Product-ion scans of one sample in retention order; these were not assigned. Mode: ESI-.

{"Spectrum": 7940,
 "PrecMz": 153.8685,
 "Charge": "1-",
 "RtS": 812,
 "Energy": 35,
 "MZ": [66.9669,67.9424,75.0199,80.0959,82.0292,153.8677],
 "i": [8.0,7.7,7.5,8.1,30.9,100.0]}

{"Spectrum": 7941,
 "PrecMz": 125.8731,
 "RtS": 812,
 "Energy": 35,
 "MZ": [51.9944,66.0761,89.8682,115.9362],
 "i": [100.0,98.1,90.9,91.8]}

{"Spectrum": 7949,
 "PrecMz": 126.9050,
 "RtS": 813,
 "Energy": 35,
 "MZ": [58.9440,75.0696,97.0336,126.9044],
 "i": [4.6,5.3,5.0,100.0]}

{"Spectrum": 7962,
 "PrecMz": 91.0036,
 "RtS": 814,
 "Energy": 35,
 "MZ": [53.9704,63.3038,73.2778,85.1332],
 "i": [88.8,87.6,100.0,99.6]}

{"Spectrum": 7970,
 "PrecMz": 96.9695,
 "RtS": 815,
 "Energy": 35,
 "MZ": [78.9585,79.9568],
 "i": [61.3,100.0]}

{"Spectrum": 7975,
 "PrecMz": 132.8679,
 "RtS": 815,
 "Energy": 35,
 "MZ": [58.9448,100.9331,115.9201,132.8673],
 "i": [12.0,21.6,70.5,100.0]}

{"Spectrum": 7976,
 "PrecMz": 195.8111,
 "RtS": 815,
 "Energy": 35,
 "MZ": [89.9984,105.9111,160.8414,164.8353,195.8102],
 "i": [4.3,5.8,100.0,4.3,36.6]}

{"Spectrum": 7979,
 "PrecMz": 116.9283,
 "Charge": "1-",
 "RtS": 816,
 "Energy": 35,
 "MZ": [99.9252,116.9279],
 "i": [100.0,42.0]}

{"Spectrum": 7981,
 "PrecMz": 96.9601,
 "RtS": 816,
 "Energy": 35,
 "MZ": [78.9585,79.9569,96.9596],
 "i": [22.1,36.6,100.0]}

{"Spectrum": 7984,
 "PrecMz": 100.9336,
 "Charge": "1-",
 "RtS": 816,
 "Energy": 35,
 "MZ": [52.0845,61.3528,70.8683,75.8219,89.4098],
 "i": [94.3,100.0,98.1,94.6,95.1]}

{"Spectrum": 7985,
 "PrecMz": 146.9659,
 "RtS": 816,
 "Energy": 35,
 "MZ": [61.9879,84.9305,89.0240,100.9251,100.9328,102.9314,102.9480,146.9649],
 "i": [100.0,4.5,6.4,4.5,5.4,29.2,7.3,4.3]}

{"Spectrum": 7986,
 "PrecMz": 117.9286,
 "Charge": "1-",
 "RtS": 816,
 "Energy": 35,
 "MZ": [52.4245,71.3111,78.6179,79.8673,99.9252,100.9254,117.9280],
 "i": [6.7,7.6,7.2,7.4,8.8,70.7,100.0]}

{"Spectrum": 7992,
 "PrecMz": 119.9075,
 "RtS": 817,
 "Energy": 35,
 "MZ": [50.3242,61.9878,64.4341,66.1139,71.2216,89.7142,95.8742,98.1697],
 "i": [44.0,100.0,42.1,50.1,45.9,40.5,48.6,48.5]}

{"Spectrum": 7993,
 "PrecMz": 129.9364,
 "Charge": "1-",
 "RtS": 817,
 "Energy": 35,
 "MZ": [57.9228,58.9635,61.9879,64.9753,88.0397,88.9905],
 "i": [9.3,8.3,100.0,9.2,20.8,9.3]}

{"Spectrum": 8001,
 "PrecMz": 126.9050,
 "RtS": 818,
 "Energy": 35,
 "MZ": [51.2990,57.4807,69.2935,71.6166,78.3141,80.0860,87.5866,87.8140,102.4997,109.5584,126.9044],
 "i": [3.0,3.0,3.2,3.0,4.2,3.6,3.7,3.0,3.2,3.1,100.0]}

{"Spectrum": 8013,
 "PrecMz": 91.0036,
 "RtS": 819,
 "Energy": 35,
 "MZ": [54.9807,79.1136,79.6743,86.3678,87.2272,87.9923,89.3082],
 "i": [78.9,84.8,83.0,88.8,100.0,87.9,80.1]}

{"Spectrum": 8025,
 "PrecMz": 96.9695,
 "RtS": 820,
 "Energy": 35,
 "MZ": [78.9585,79.9568],
 "i": [60.8,100.0]}

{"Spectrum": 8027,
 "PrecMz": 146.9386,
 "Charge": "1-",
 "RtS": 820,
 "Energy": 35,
 "MZ": [61.9879,70.0952,89.0239,100.9254,100.9331,102.9314,102.9374,118.9656,130.9461],
 "i": [100.0,4.2,5.1,6.3,4.1,22.8,5.1,4.2,4.1]}

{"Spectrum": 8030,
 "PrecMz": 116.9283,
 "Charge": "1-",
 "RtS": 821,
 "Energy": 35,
 "MZ": [99.9253,116.9279],
 "i": [100.0,79.8]}

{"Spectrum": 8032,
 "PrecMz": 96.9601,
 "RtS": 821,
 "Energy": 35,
 "MZ": [78.9585,79.9568,96.9596],
 "i": [22.8,38.0,100.0]}

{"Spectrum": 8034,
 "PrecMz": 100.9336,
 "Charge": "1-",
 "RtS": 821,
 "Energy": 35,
 "MZ": [52.3150,53.4292,56.1561,59.8266],
 "i": [87.9,89.2,100.0,90.3]}

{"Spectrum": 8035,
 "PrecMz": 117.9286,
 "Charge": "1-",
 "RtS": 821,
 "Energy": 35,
 "MZ": [99.9253,100.9254,101.9235,117.9281],
 "i": [7.6,100.0,4.5,93.5]}

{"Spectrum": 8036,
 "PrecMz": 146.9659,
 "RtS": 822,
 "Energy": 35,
 "MZ": [61.9879,89.0238,100.9255,100.9329,102.9315,102.9371],
 "i": [100.0,5.5,6.7,5.2,21.3,5.2]}

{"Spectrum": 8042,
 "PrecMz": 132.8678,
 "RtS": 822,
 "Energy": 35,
 "MZ": [78.9584,83.9301,96.9689,99.9254,100.9331,108.0416,111.0986,115.9201,132.8671],
 "i": [8.3,4.4,9.3,19.3,52.5,4.2,4.1,100.0,69.2]}

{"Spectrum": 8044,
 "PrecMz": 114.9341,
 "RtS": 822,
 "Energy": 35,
 "MZ": [75.0559,97.9308,114.9333],
 "i": [13.2,100.0,15.9]}

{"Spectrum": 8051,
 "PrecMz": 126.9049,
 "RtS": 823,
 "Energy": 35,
 "MZ": [55.0388,55.0756,60.0701,60.9332,73.0984,120.8691,126.9044],
 "i": [3.7,3.8,3.4,3.6,3.3,3.9,100.0]}

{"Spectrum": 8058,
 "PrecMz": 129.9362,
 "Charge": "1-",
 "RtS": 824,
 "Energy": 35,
 "MZ": [61.9880,68.9430,79.9788,81.9110,88.0397],
 "i": [100.0,11.9,13.0,13.5,38.4]}

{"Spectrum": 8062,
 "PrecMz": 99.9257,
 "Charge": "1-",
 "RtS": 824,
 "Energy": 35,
 "MZ": [50.9929,86.0777,99.9251],
 "i": [13.1,13.5,100.0]}

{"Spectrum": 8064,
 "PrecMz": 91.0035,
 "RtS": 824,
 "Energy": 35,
 "MZ": [73.7910,79.3283],
 "i": [100.0,96.5]}

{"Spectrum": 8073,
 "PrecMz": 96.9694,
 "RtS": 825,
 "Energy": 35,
 "MZ": [78.9585,79.9568],
 "i": [58.2,100.0]}

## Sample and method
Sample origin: Homo sapiens
MS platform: Thermo Fusion Tribrid Orbitrap
This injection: treatment: after FMT-AID; material: colon biopsy; clinical group: ulcerative colitis; chromatography: Reversed phase; ACQUITY UPLC CSH C18 (100 x 1 mm, 1.7 um); sample source: Biopsy; factor: Post-FMT
Project: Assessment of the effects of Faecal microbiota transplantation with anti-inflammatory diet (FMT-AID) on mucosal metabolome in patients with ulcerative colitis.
